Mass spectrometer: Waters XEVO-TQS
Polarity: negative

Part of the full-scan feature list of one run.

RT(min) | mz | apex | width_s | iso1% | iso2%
3.30 | 187.483 | 2.1e6 | 67 | - | -
3.30 | 256.289 | 1.8e6 | 20 | - | -
3.30 | 256.417 | 1.8e6 | 16 | - | -
3.33 | 161.753 | 3.2e6 | 55 | - | -
3.33 | 259.297 | 3.1e6 | 75 | - | -
3.33 | 189.147 | 2.9e6 | 63 | - | -
3.33 | 189.339 | 2.7e6 | 73 | - | -
3.33 | 261.409 | 2.6e6 | 22 | - | -
3.33 | 360.553 | 2.5e6 | 37 | - | -
3.33 | 187.675 | 2.2e6 | 51 | - | -
3.33 | 188.315 | 2.1e6 | 12 | - | -
3.33 | 156.889 | 2.0e6 | 63 | - | -
3.33 | 161.305 | 2.0e6 | 18 | - | -
3.33 | 231.711 | 1.6e6 | 10 | - | -
3.36 | 259.681 | 3.9e6 | 84 | - | -
3.36 | 189.915 | 3.8e6 | 61 | - | -
3.36 | 189.851 | 3.5e6 | 39 | - | -
3.36 | 189.467 | 3.0e6 | 67 | - | -
3.36 | 189.659 | 3.0e6 | 57 | - | -
3.36 | 189.595 | 3.0e6 | 61 | - | -
3.36 | 259.361 | 2.9e6 | 84 | - | -
3.36 | 259.169 | 2.5e6 | 22 | - | -
3.36 | 161.241 | 2.5e6 | 27 | - | -
3.36 | 225.182 | 2.4e6 | 49 | - | -
3.36 | 233.183 | 2.4e6 | 63 | - | -
3.36 | 256.545 | 1.9e6 | 14 | - | -
3.40 | 221.534 | 5.1e6 | 35 | - | -
3.40 | 221.598 | 4.1e6 | 135 | - | -
3.40 | 263.073 | 3.4e6 | 18 | - | -
3.40 | 189.787 | 3.1e6 | 31 | - | -
3.40 | 259.873 | 3.1e6 | 47 | - | -
3.40 | 187.355 | 2.7e6 | 59 | - | -
3.40 | 259.809 | 2.7e6 | 45 | - | -
3.40 | 161.881 | 2.5e6 | 61 | - | -
3.40 | 158.617 | 2.1e6 | 12 | - | -
3.40 | 187.291 | 1.9e6 | 33 | - | -
3.40 | 231.903 | 1.6e6 | 14 | - | -
3.43 | 202.780 | 5.2e6 | 53 | - | -
3.43 | 334.375 | 5.2e6 | 96 | - | -
3.43 | 259.745 | 3.7e6 | 57 | - | -
3.43 | 187.611 | 3.5e6 | 45 | - | -
3.43 | 221.726 | 3.4e6 | 108 | - | -
3.43 | 156.761 | 3.2e6 | 47 | - | -
3.43 | 161.433 | 3.1e6 | 43 | - | -
3.43 | 257.889 | 2.6e6 | 43 | - | -
3.43 | 362.793 | 2.3e6 | 22 | - | -
3.43 | 162.393 | 2.0e6 | 27 | - | -
3.43 | 155.864 | 1.6e6 | 18 | - | -
3.47 | 202.972 | 4.7e6 | 96 | - | -
3.47 | 202.460 | 4.3e6 | 100 | - | -
3.47 | 221.854 | 3.4e6 | 57 | - | -
3.47 | 362.409 | 2.2e6 | 35 | - | -
3.47 | 362.281 | 2.2e6 | 12 | - | -
3.47 | 527.926 | 1.9e6 | 14 | - | -
3.50 | 187.227 | 4.4e6 | 10 | - | -
3.50 | 261.537 | 2.9e6 | 43 | - | -
3.50 | 263.009 | 2.7e6 | 47 | - | -
3.50 | 261.601 | 2.4e6 | 31 | - | -
3.50 | 256.737 | 2.2e6 | 22 | - | -
3.50 | 175.002 | 1.6e6 | 22 | - | -
3.53 | 360.745 | 4.1e6 | 37 | - | -
3.53 | 214.557 | 3.0e6 | 49 | - | -
3.53 | 259.425 | 2.9e6 | 77 | - | -
3.53 | 259.553 | 2.8e6 | 49 | - | -
3.53 | 163.033 | 2.3e6 | 41 | - | -
3.53 | 214.237 | 2.2e6 | 31 | - | -
3.53 | 527.862 | 2.1e6 | 14 | - | -
3.53 | 362.601 | 2.0e6 | 29 | - | -
3.57 | 223.390 | 4.6e6 | 102 | - | -
3.57 | 223.582 | 4.6e6 | 131 | - | -
3.57 | 189.531 | 3.3e6 | 75 | - | -
3.57 | 259.233 | 3.2e6 | 49 | - | -
3.57 | 333.991 | 3.0e6 | 31 | - | -
3.57 | 159.577 | 2.9e6 | 82 | - | -
3.57 | 314.789 | 2.3e6 | 18 | - | -
3.57 | 136.471 | 1.8e6 | 20 | - | -
3.60 | 358.569 | 3.2e6 | 31 | - | -
3.60 | 161.689 | 3.0e6 | 82 | - | -
3.60 | 162.649 | 3.0e6 | 53 | - | -
3.60 | 261.217 | 2.7e6 | 35 | - | -
3.60 | 160.025 | 2.6e6 | 53 | - | -
3.60 | 257.249 | 2.6e6 | 41 | - | -
3.60 | 235.103 | 2.4e6 | 16 | - | -
3.60 | 358.185 | 2.3e6 | 18 | - | -
3.64 | 214.621 | 2.8e6 | 71 | - | -
3.64 | 214.365 | 2.1e6 | 43 | - | -
3.67 | 159.833 | 3.9e6 | 67 | - | -
3.67 | 260.321 | 3.8e6 | 100 | - | -
3.67 | 214.685 | 3.1e6 | 57 | - | -
3.67 | 336.423 | 3.0e6 | 31 | - | -
3.67 | 358.377 | 2.8e6 | 24 | - | -
3.67 | 257.121 | 2.8e6 | 37 | - | -
3.67 | 408.109 | 2.2e6 | 16 | - | -
3.67 | 156.825 | 1.8e6 | 12 | - | -
3.70 | 188.635 | 3.7e6 | 43 | - | -
3.70 | 225.310 | 3.2e6 | 67 | - | -
3.70 | 314.469 | 3.0e6 | 29 | - | -
3.70 | 261.729 | 2.7e6 | 33 | - | -
3.70 | 187.739 | 2.5e6 | 39 | - | -
3.70 | 255.456 | 2.3e6 | 12 | - | -
